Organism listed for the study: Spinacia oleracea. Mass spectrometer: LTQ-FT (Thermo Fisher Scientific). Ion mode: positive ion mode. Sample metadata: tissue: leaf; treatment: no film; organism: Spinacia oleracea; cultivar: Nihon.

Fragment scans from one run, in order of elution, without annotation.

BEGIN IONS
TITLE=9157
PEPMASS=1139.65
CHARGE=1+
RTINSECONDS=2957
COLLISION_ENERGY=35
1081.47 999
1121.49 418
1082.54 137
1010.52 65
1122.58 58
1053.48 52
1111.45 30
END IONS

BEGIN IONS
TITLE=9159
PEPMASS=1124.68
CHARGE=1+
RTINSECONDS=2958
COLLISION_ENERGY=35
1066.54 999
1106.55 257
1065.62 209
1067.53 88
995.49 85
1038.56 65
1105.81 54
1096.57 34
864.51 33
899.47 24
END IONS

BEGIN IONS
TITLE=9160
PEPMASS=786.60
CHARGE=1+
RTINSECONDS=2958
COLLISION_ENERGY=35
524.42 999
506.50 945
502.36 811
553.67 460
611.53 222
523.21 152
721.68 131
392.97 93
301.16 88
548.41 88
END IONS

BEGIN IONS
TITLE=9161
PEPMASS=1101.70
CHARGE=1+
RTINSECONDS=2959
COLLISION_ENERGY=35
665.29 999
1083.48 261
647.27 242
1043.37 208
485.26 185
486.16 102
891.35 75
339.07 67
497.32 64
607.19 61
END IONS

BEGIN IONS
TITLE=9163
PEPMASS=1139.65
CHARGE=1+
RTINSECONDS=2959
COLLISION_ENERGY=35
1081.51 999
1121.53 373
1082.56 103
1053.58 52
1010.50 49
1122.64 41
1111.63 26
END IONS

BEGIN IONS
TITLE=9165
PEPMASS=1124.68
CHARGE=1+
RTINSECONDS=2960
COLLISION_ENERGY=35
1066.49 999
1065.49 502
1106.57 269
1105.54 114
995.48 83
1067.59 76
1038.52 60
994.50 50
864.36 39
863.30 35
END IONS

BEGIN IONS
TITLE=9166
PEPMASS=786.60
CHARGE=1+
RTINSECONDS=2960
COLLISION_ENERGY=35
502.46 999
524.20 852
506.39 697
768.15 408
706.21 356
603.61 260
720.33 155
645.40 132
485.26 125
530.43 125
END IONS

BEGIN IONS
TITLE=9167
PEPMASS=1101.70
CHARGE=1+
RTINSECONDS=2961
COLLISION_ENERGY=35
665.20 999
647.19 266
1083.57 210
1043.43 183
485.24 137
607.20 123
486.20 107
892.29 70
632.39 62
504.31 49
END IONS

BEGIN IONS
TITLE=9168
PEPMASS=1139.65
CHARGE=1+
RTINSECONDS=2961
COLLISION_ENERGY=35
1081.48 999
1121.51 380
1082.47 116
1010.44 62
1053.45 53
1122.55 44
1111.49 31
914.50 21
END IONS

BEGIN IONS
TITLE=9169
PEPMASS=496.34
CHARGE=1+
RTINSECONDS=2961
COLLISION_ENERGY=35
478.27 999
184.10 463
419.32 24
END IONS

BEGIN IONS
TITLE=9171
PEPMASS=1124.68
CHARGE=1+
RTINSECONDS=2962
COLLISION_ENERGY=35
1066.54 999
1065.67 434
1106.58 273
995.52 86
1105.70 84
1067.62 66
1038.54 61
1096.51 37
864.43 35
994.40 28
END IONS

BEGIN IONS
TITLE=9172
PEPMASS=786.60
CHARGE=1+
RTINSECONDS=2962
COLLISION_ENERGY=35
502.13 999
524.28 933
506.26 507
563.52 298
603.32 176
764.37 150
391.22 115
492.22 115
601.76 114
627.44 114
END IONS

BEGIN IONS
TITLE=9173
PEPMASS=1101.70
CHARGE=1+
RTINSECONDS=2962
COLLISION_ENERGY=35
665.29 999
647.29 268
1083.45 184
1043.32 168
485.23 162
607.34 100
486.16 91
339.18 61
892.27 59
391.25 50
END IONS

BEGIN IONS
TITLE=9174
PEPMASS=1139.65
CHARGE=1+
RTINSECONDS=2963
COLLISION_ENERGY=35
1081.48 999
1121.53 413
1082.53 179
1122.60 59
1053.47 57
1010.47 50
1111.58 34
END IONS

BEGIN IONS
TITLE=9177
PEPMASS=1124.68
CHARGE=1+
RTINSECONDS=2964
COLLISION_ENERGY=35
1066.57 999
1065.67 313
1106.61 254
1067.63 92
995.57 82
1038.58 57
1105.63 51
1096.69 33
864.38 29
994.51 28
END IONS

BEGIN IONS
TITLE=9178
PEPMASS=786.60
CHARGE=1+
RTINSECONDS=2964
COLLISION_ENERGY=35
524.30 999
502.24 931
506.37 481
706.37 277
767.28 266
507.36 211
603.47 148
433.19 124
425.63 121
644.20 114
END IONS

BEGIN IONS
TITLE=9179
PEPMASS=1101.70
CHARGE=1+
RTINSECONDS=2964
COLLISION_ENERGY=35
665.18 999
647.17 298
1083.57 207
1043.38 190
485.29 167
607.25 105
504.20 86
486.28 65
339.22 60
891.42 45
END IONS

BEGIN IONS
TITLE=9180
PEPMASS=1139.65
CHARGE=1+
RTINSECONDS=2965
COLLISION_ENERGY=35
1081.49 999
1121.46 382
1082.61 85
1010.44 51
1053.50 43
1111.61 28
1122.66 26
914.41 25
879.54 23
END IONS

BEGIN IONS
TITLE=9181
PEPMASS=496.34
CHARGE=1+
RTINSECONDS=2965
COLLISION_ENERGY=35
478.35 999
184.09 454
419.31 31
END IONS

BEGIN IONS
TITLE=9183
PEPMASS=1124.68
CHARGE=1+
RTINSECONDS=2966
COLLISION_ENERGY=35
1066.56 999
1065.69 310
1106.56 278
1067.61 98
995.50 77
1038.53 65
1105.63 47
864.51 32
1096.53 32
994.58 28
END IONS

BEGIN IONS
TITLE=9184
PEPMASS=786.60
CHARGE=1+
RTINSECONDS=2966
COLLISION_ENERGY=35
502.41 999
524.29 880
506.40 614
655.47 245
593.01 238
719.14 159
381.53 117
443.48 115
573.44 79
645.54 60
END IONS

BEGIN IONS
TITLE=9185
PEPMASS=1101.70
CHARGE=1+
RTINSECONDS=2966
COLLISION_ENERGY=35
665.28 999
647.36 317
1083.50 275
485.30 243
607.30 139
1043.25 118
486.25 73
892.21 71
339.29 68
497.31 62
END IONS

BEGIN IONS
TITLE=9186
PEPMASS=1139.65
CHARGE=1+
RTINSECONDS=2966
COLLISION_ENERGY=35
1081.48 999
1121.53 397
1082.51 113
1010.49 45
1053.47 41
1122.51 38
1111.50 34
914.41 27
END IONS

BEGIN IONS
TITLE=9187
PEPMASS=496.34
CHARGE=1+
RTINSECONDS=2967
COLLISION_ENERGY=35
478.32 999
184.07 503
419.31 29
END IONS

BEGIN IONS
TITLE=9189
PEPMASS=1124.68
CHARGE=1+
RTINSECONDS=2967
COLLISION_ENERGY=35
1066.58 999
1106.61 278
1065.69 253
995.58 90
1067.62 85
1038.55 58
1105.70 51
1096.58 42
864.52 32
994.77 28
END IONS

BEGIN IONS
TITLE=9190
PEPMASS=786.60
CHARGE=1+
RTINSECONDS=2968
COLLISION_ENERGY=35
506.41 999
502.41 939
524.26 809
644.33 299
478.25 240
387.15 219
493.32 144
603.47 142
643.56 140
740.31 128
END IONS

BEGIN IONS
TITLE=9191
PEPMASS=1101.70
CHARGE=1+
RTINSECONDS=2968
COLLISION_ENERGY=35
665.24 999
647.22 276
1083.46 264
1043.30 187
485.24 162
607.26 96
486.24 80
892.37 77
891.43 57
339.12 56
END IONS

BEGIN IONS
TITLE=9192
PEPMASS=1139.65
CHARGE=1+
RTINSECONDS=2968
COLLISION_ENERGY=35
1081.48 999
1121.53 371
1082.55 87
1010.43 61
1053.46 49
1122.61 38
1111.55 22
END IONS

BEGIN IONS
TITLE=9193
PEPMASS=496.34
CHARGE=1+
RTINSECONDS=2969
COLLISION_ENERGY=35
478.29 999
184.07 451
419.24 23
END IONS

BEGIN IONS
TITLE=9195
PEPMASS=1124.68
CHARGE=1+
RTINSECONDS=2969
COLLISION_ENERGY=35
1066.52 999
1065.53 568
1106.55 252
1105.52 134
995.46 77
1067.55 59
1038.58 53
994.47 50
1037.59 38
1096.64 34
END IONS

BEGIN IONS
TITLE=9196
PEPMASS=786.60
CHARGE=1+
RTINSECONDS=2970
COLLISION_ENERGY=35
524.26 999
502.44 891
644.45 818
705.19 473
608.56 257
601.65 257
522.67 219
259.45 205
506.19 201
384.35 191
END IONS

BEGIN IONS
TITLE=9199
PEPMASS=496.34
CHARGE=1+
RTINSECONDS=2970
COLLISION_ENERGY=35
478.32 999
184.13 421
END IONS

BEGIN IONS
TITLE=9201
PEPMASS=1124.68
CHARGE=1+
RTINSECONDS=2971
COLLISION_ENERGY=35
1066.55 999
1065.50 387
1106.54 248
995.48 90
1105.57 85
1067.53 71
1038.50 58
994.46 45
1096.58 38
864.43 35
END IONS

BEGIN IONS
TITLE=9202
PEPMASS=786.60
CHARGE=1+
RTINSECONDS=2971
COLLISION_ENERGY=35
502.37 999
506.31 487
644.33 260
524.28 205
768.42 148
717.24 138
767.73 124
491.88 114
547.09 97
523.59 89
END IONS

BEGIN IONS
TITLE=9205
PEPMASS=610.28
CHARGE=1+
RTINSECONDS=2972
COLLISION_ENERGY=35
397.19 999
448.21 989
577.22 230
398.22 222
449.31 221
195.09 185
365.23 147
368.14 109
436.13 104
578.31 92
END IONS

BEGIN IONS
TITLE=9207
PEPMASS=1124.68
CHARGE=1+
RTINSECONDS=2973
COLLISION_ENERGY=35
1066.53 999
1065.53 497
1106.56 245
1105.65 117
995.55 83
1067.58 81
1038.54 56
994.63 56
864.43 38
1096.55 33
END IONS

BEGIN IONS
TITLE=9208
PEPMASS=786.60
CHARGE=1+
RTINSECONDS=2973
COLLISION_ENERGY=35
502.36 999
506.28 806
269.02 732
335.20 714
520.19 705
645.24 665
524.54 661
603.49 659
630.33 372
496.19 331
END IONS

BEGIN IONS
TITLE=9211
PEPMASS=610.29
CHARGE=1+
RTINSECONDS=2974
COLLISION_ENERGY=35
448.21 999
397.19 930
577.18 236
449.19 214
398.21 201
195.06 158
365.20 138
436.12 128
368.13 115
236.18 89
END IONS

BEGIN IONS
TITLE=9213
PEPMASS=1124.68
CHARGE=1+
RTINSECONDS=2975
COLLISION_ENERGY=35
1066.60 999
1065.77 517
1106.60 294
995.53 87
1038.58 75
1067.60 75
1105.58 74
864.39 53
994.55 41
1096.62 39
END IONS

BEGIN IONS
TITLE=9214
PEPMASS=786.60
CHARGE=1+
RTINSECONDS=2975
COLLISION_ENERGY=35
524.30 999
506.25 859
645.28 856
502.48 847
603.52 543
673.79 215
618.33 192
521.05 174
604.50 131
664.01 127
END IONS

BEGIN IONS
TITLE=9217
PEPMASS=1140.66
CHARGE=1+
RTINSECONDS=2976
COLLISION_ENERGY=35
1082.49 999
1081.56 697
1122.53 415
1121.54 238
1083.59 50
1011.47 45
1054.51 45
1010.49 36
1053.57 30
1123.57 25
END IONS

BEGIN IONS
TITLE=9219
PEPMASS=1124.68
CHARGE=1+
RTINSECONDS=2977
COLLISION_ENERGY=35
1066.54 999
1065.53 609
1106.56 264
1105.57 140
995.48 83
1067.57 66
994.53 54
1038.55 52
1037.61 35
864.38 35
END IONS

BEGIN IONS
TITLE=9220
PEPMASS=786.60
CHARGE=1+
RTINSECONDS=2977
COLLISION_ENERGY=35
524.38 999
506.44 892
502.43 805
603.48 202
644.31 199
388.55 192
645.81 179
767.61 167
646.94 140
724.62 128
END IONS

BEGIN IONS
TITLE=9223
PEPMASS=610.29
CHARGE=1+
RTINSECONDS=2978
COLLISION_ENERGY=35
448.17 999
397.22 976
577.19 237
449.19 235
398.24 220
195.08 180
436.09 160
365.20 144
368.21 119
236.11 90
END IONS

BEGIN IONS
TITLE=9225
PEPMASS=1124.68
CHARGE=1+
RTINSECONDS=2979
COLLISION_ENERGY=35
1066.51 999
1106.58 242
1065.49 218
995.52 81
1067.60 70
1038.55 62
1105.72 52
1096.57 29
864.36 29
END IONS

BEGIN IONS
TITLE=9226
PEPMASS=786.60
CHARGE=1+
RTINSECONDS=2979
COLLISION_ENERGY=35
502.23 999
506.26 805
524.43 481
645.47 396
548.02 385
523.76 369
598.74 336
644.55 328
769.41 190
553.78 159
END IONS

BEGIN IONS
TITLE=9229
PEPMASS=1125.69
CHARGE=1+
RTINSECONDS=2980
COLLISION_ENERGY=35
1067.51 999
1066.49 645
1107.55 277
1106.58 124
996.52 68
1039.52 66
995.59 56
1068.50 55
864.44 39
1038.57 39
END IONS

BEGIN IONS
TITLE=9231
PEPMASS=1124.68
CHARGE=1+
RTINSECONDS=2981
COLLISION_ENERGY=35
1066.58 999
1065.73 303
1106.59 262
995.53 91
1067.50 80
1105.66 62
1038.68 61
864.44 46
1096.56 35
994.49 30
END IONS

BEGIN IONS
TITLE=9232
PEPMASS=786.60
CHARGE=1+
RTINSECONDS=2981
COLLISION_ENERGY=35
644.35 999
524.47 976
506.39 668
502.31 417
443.26 321
643.28 298
603.09 272
697.96 268
688.73 239
485.64 186
END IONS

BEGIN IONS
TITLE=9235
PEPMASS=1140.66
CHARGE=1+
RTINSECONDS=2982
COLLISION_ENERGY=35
1082.53 999
1081.70 473
1122.56 434
1121.59 106
1083.56 86
1011.47 56
1054.50 36
1112.52 27
1123.55 26
END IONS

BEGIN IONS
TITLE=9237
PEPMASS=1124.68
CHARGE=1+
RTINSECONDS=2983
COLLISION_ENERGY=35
1066.55 999
1065.72 283
1106.59 271
1067.55 101
995.51 90
1038.54 59
1105.75 36
1096.56 34
864.52 31
994.51 30
END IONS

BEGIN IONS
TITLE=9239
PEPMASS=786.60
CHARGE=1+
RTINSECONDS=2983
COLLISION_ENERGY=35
502.46 999
506.48 478
524.36 348
397.09 304
657.59 246
742.63 132
644.78 119
722.28 109
603.63 95
454.13 82
END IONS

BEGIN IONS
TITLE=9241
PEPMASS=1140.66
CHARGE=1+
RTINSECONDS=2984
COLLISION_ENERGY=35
1082.48 999
1081.48 397
1122.53 311
1121.65 180
1083.59 58
1054.56 40
1011.51 36
1010.54 26
1112.51 25
1123.62 24
END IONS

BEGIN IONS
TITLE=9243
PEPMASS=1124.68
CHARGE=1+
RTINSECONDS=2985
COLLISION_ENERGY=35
1066.55 999
1065.59 442
1106.56 241
1105.67 125
995.51 80
1067.55 72
1038.60 57
994.50 40
1096.56 33
864.45 31
END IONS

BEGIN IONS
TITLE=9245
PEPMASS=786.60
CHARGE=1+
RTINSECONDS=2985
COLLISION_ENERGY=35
502.36 999
506.32 974
524.36 961
389.43 927
768.24 407
475.31 340
659.53 248
674.65 226
645.65 203
655.47 176
END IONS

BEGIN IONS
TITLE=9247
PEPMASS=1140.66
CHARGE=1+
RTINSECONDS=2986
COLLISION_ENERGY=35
1082.48 999
1081.48 417
1122.49 386
1121.50 139
1083.57 60
1011.49 47
1054.54 45
1123.58 26
1010.48 25
1112.50 23
END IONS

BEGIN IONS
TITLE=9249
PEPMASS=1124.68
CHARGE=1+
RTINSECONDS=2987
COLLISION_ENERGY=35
1066.50 999
1106.61 241
1065.50 213
1067.52 118
995.53 70
1038.58 68
1105.88 62
994.65 40
864.38 39
1107.59 30
END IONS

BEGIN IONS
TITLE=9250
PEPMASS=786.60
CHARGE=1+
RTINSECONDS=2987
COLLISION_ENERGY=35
506.16 999
644.39 727
524.44 602
502.19 578
768.59 536
502.79 522
520.20 417
387.82 324
437.08 250
733.54 208
END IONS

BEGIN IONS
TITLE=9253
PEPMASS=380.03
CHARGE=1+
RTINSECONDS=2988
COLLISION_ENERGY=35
311.99 999
311.18 446
310.13 115
END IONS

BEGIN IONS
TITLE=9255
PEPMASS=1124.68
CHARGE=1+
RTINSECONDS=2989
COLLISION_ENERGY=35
1066.57 999
1065.56 561
1106.55 263
1105.56 128
995.53 83
1067.58 68
1038.52 67
994.49 55
1096.64 38
1037.59 36
END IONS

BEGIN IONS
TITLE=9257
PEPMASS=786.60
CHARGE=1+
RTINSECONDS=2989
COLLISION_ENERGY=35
502.31 999
524.40 915
500.70 322
311.34 277
603.39 266
648.30 237
758.38 237
388.14 232
660.27 214
562.46 211
END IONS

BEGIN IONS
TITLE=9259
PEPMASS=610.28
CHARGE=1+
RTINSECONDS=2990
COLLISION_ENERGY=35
448.14 999
397.18 911
449.24 230
398.21 227
577.24 202
195.20 184
365.16 130
436.14 124
368.14 104
236.16 83
END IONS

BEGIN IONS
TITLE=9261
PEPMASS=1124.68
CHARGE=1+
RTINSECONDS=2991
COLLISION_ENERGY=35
1066.53 999
1106.57 284
1065.61 201
1067.58 109
995.55 77
1038.53 65
1105.70 51
1096.59 38
1107.53 34
864.42 31
END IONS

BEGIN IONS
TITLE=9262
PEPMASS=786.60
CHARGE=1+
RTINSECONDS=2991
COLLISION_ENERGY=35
502.30 999
524.40 963
506.29 864
459.36 270
645.59 269
658.10 179
652.43 158
561.08 141
555.21 134
450.10 121
END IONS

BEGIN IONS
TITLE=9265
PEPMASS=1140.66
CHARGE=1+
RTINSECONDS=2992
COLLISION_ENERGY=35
1082.53 999
1081.68 560
1122.55 394
1121.67 178
1083.44 80
1054.56 51
1011.50 48
1123.47 40
1112.52 35
915.32 23
END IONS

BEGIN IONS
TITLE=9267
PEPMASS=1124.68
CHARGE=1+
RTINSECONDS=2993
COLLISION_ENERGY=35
1066.56 999
1065.72 332
1106.59 260
995.55 93
1067.57 83
1105.76 67
1038.59 58
1096.54 36
994.49 31
864.43 30
END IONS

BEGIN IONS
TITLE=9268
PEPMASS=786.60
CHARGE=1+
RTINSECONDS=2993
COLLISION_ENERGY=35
506.25 999
502.39 810
524.33 527
608.28 270
555.38 233
478.21 200
704.36 186
757.78 153
691.79 153
674.56 151
END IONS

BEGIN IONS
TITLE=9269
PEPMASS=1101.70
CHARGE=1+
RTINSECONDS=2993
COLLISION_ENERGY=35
665.22 999
1083.50 267
647.20 234
1043.30 223
485.27 138
607.27 120
486.15 75
339.22 63
632.28 57
892.33 56
END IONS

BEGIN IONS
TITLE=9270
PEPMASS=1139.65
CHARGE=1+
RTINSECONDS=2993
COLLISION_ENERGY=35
1081.49 999
1121.49 381
1082.46 106
1010.36 46
1122.54 37
1053.46 36
1111.52 25
END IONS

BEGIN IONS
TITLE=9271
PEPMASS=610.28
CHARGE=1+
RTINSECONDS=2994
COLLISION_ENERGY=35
448.19 999
397.19 989
449.23 260
398.20 254
577.24 237
195.12 195
436.09 141
365.23 133
236.22 107
368.12 107
END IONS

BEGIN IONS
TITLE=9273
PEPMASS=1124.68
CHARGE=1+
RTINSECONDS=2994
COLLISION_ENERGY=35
1066.62 999
1066.00 519
1106.65 290
1067.63 139
1106.03 99
995.54 98
1038.57 74
864.43 58
1096.45 54
994.58 36
END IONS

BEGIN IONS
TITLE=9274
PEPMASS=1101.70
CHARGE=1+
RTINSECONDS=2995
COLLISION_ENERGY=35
665.25 999
647.26 256
1083.56 225
1043.36 157
485.27 138
607.38 123
486.13 77
339.26 62
504.20 60
892.33 51
END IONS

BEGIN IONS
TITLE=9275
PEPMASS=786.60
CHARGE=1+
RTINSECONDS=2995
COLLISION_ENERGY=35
506.42 999
502.31 819
306.11 687
524.29 678
768.81 513
504.45 423
645.61 372
496.41 323
770.52 269
361.16 264
END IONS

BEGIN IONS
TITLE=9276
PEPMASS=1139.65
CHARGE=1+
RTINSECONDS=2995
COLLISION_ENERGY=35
1081.48 999
1121.47 370
1082.59 109
1122.58 48
1010.46 44
1053.54 43
1111.51 32
879.41 20
END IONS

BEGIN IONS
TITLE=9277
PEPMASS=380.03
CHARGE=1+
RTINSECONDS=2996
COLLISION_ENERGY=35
311.94 999
311.07 279
310.06 78
END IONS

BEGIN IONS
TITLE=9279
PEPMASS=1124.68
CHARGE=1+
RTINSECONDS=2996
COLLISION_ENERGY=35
1066.56 999
1065.62 490
1106.58 264
1105.67 111
995.50 92
1038.55 70
1067.54 69
994.43 43
1096.58 42
864.61 31
END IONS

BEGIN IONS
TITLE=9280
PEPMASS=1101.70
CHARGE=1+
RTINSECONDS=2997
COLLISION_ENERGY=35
665.21 999
647.21 268
1083.46 208
1043.31 188
485.28 150
486.11 91
607.25 89
339.20 72
504.25 51
892.27 49
END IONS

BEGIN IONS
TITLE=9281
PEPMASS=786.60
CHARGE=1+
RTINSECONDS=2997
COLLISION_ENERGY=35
502.32 999
524.27 992
506.44 673
710.23 377
688.74 316
508.15 240
488.35 238
477.06 232
341.49 219
655.53 219
END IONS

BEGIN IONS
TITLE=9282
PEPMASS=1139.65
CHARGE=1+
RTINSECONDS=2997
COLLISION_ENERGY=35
1081.51 999
1121.49 359
1082.45 100
1010.51 52
1053.53 51
1122.61 46
879.35 24
END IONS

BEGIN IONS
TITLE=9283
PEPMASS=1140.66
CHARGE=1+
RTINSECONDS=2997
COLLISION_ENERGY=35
1082.49 999
1081.50 442
1122.56 362
1121.64 191
1083.53 73
1011.48 46
1054.53 42
1123.56 33
1112.62 31
1010.59 31
END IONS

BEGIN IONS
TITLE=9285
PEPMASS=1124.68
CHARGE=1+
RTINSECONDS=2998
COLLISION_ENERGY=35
1066.55 999
1065.58 539
1106.59 245
1105.56 110
995.55 83
1067.61 70
1038.52 62
994.55 54
1096.61 38
864.48 32
END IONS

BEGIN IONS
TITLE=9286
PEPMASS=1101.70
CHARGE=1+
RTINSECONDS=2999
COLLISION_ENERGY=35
665.26 999
647.29 254
1083.50 207
485.27 182
1043.29 142
486.24 85
607.19 84
496.37 71
497.33 64
891.31 61
END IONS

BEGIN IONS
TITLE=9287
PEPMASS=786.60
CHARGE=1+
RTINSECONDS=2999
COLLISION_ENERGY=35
524.41 999
506.39 917
502.42 394
672.60 360
408.48 351
767.74 342
769.42 312
549.11 261
643.21 223
732.35 207
END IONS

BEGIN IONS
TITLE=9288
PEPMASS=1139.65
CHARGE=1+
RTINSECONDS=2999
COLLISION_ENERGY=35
1081.47 999
1121.46 401
1082.58 125
1010.42 57
1122.58 45
1053.49 40
1111.55 24
END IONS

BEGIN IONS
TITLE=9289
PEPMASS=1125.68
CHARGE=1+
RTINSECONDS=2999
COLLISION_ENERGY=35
1067.52 999
1107.55 297
1066.67 182
1068.57 75
996.52 74
1039.44 70
1097.54 38
865.17 36
995.60 35
1063.61 21
END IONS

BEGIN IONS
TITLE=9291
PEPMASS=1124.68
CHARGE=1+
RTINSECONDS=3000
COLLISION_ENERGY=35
1066.54 999
1065.55 350
1106.56 267
995.51 93
1105.55 83
1067.61 78
1038.55 57
1096.56 42
994.49 38
864.45 32
END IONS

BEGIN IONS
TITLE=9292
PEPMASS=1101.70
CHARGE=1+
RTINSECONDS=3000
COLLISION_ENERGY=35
665.19 999
647.21 261
1083.57 213
1043.34 172
485.27 160
607.28 110
486.20 78
891.25 63
339.20 62
497.26 52
END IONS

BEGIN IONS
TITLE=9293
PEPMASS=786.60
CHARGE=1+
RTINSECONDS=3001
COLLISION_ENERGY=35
502.36 999
524.39 918
506.40 524
373.56 365
645.31 323
769.59 211
520.10 209
351.10 191
508.22 182
561.47 172
END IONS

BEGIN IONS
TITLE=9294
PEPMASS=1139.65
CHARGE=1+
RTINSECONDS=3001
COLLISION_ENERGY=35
1081.51 999
1121.52 352
1082.52 115
1010.41 46
1122.52 43
1053.49 38
1111.56 26
END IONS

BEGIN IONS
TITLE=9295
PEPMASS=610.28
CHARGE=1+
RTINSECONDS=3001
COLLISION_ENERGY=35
448.19 999
397.22 906
398.19 272
449.23 241
577.22 233
195.16 173
365.21 139
368.21 127
436.12 109
236.17 91
END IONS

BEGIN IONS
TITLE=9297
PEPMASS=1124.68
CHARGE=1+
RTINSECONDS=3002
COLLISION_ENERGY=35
1066.58 999
1106.49 300
1065.75 255
1067.61 99
995.54 95
1038.49 76
1096.47 50
864.45 38
1107.62 33
949.63 27
END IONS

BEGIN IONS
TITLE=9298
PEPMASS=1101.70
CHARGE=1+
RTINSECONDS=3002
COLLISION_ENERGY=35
665.23 999
647.34 273
1083.43 253
485.28 177
1043.27 153
607.31 110
486.14 92
339.09 65
504.30 61
497.23 58
END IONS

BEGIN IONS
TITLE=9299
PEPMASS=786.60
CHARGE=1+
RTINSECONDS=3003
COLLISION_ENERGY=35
502.47 999
524.25 850
506.41 547
645.35 418
722.54 385
688.76 355
643.31 293
655.14 280
757.37 213
660.18 203
END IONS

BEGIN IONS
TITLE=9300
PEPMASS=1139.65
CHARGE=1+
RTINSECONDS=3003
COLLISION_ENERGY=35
1081.50 999
1121.49 375
1082.48 111
1122.61 48
1053.41 46
1010.40 45
1111.54 30
END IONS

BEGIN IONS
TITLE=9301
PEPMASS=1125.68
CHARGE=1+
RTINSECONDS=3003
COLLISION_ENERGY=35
1067.54 999
1066.52 808
1107.61 254
1106.72 199
996.53 78
995.47 76
1039.50 53
1068.55 51
1038.56 40
1097.55 35
END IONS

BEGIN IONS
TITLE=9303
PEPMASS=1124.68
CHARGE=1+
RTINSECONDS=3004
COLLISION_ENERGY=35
1066.50 999
1106.56 234
1065.48 200
1067.53 79
995.50 67
1038.56 56
1105.76 53
864.36 30
1096.51 30
994.60 29
END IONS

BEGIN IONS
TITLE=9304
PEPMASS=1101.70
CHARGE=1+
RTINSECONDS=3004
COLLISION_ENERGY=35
665.20 999
647.32 316
1083.46 260
485.28 177
1043.41 172
607.21 130
486.20 86
497.37 67
339.21 65
632.27 58
END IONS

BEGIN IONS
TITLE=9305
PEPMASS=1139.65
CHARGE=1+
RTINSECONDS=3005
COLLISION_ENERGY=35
1081.45 999
1121.49 391
1082.57 96
1010.43 45
1053.46 42
1122.53 35
1111.48 24
END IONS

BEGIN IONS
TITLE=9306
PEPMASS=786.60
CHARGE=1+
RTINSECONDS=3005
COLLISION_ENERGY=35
524.27 999
506.21 674
502.36 551
655.42 354
554.12 329
530.57 276
697.76 225
644.24 194
767.66 177
337.50 165
END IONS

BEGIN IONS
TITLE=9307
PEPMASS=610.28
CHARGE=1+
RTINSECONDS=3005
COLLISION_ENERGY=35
448.19 999
397.23 968
398.21 275
577.24 231
449.23 230
195.08 198
365.20 142
436.10 121
368.19 109
236.22 93
END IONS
